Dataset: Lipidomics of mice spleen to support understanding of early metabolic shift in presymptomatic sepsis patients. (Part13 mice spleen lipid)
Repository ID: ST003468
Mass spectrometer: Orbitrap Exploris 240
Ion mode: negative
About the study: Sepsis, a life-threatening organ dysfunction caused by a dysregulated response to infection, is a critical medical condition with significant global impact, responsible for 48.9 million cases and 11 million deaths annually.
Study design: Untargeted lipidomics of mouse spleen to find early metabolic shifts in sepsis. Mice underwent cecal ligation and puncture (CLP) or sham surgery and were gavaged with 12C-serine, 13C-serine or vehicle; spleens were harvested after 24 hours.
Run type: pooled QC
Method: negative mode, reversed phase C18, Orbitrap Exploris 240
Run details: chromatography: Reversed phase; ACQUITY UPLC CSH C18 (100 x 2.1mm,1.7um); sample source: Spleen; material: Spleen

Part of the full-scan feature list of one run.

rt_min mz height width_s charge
8.89 766.537 3.0e5 11 1
8.90 913.581 4.9e5 8 1
8.91 764.523 5.6e5 12 -
8.91 906.584 4.3e5 10 1
8.92 207.837 3.0e5 45 -
8.93 1257.996 7.5e5 8 -
8.93 740.523 6.2e5 10 1
8.93 1270.025 4.4e5 9 -
8.93 992.072 3.5e5 8 1
8.93 984.042 3.1e5 6 1
8.94 931.130 8.1e5 9 1
8.94 774.544 4.8e5 10 -
8.94 1255.998 4.4e5 10 1
8.94 1250.102 4.1e5 10 -
8.95 929.131 7.3e5 8 1
8.95 1200.121 3.7e5 11 -
8.97 1258.997 5.9e5 8 1
8.97 1266.028 5.7e5 10 1
8.97 969.173 3.0e5 13 1
8.98 893.154 2.7e6 9 1
8.98 803.105 1.4e6 8 -
8.98 997.077 1.3e6 8 -
8.98 995.076 1.3e6 11 -
8.98 804.105 1.2e6 8 1
8.98 1268.026 7.1e5 10 1
8.98 1247.103 6.5e5 10 1
8.98 1123.103 4.0e5 10 1
8.99 1013.088 1.5e6 10 -
8.99 1131.133 1.2e6 8 1
8.99 1148.125 4.8e5 9 1
8.99 1201.119 3.8e5 10 1
8.99 1199.120 3.4e5 10 -
8.99 1121.104 3.0e5 9 1
9.01 1014.089 1.7e6 9 1
9.03 852.470 1.2e6 9 1
9.03 858.487 5.2e5 9 1
9.03 967.178 4.2e5 16 1
9.03 1105.137 3.9e5 21 1
9.03 1446.033 3.8e5 6 1
9.03 780.471 3.5e5 10 1
9.03 1103.140 3.4e5 14 1
9.03 982.428 3.3e5 9 1
9.04 854.591 2.0e6 10 1
9.04 790.500 1.9e6 10 1
9.04 920.457 6.7e5 10 1
9.07 973.202 1.0e6 8 1
9.07 966.189 3.1e5 8 -
9.08 970.203 2.2e6 8 1
9.08 996.086 1.5e6 14 1
9.08 202.079 1.3e6 20 1
9.10 977.171 1.2e6 8 1
9.11 943.184 3.0e6 9 1
9.11 775.596 2.4e6 10 1
9.11 878.591 1.8e6 9 1
9.11 998.092 1.6e6 8 1
9.11 461.116 1.4e6 11 1
9.11 890.198 1.3e6 10 -
9.11 788.581 1.0e6 13 1
9.11 864.163 8.2e5 10 1
9.11 934.205 6.5e5 8 1
9.11 746.118 5.7e5 10 -
9.11 747.115 4.4e5 9 1
9.11 203.087 4.2e5 16 -
9.11 595.098 3.9e5 11 1
9.11 508.122 3.0e5 11 -
9.12 891.196 1.3e6 10 -
9.12 745.119 6.3e5 7 -
9.13 889.197 1.4e6 10 -
9.13 933.204 5.9e5 10 -
9.14 863.162 8.9e5 10 -
9.14 655.068 6.4e5 10 1
9.14 507.121 5.7e5 12 -
9.14 937.110 4.3e5 14 1
9.14 866.161 3.8e5 9 1
9.15 892.194 6.8e5 9 -
9.15 936.112 4.4e5 13 -
9.15 880.603 3.8e5 22 -
9.15 766.539 3.5e5 15 -
9.16 1071.167 1.3e6 11 1
9.16 667.141 1.0e6 12 1
9.16 752.523 6.6e5 9 1
9.16 981.116 5.9e5 12 1
9.16 816.516 5.2e5 16 -
9.17 801.126 1.3e6 8 1
9.17 935.111 4.2e5 15 -
9.17 770.531 3.5e5 12 -
9.17 848.553 3.2e5 12 -
9.18 1045.174 6.7e5 11 1
9.19 249.978 1.1e6 3 -
9.19 235.926 7.9e5 3 -
9.19 221.025 7.2e5 22 -
9.19 1053.149 5.9e5 10 -
9.19 239.949 5.7e5 3 -
9.19 1142.086 5.1e5 5 1
9.19 225.897 5.0e5 3 -
9.19 1037.100 3.6e5 8 1
9.19 976.132 3.3e5 8 -
9.19 231.932 3.2e5 3 -
9.20 830.522 4.4e5 11 1
9.20 969.486 3.6e5 10 1
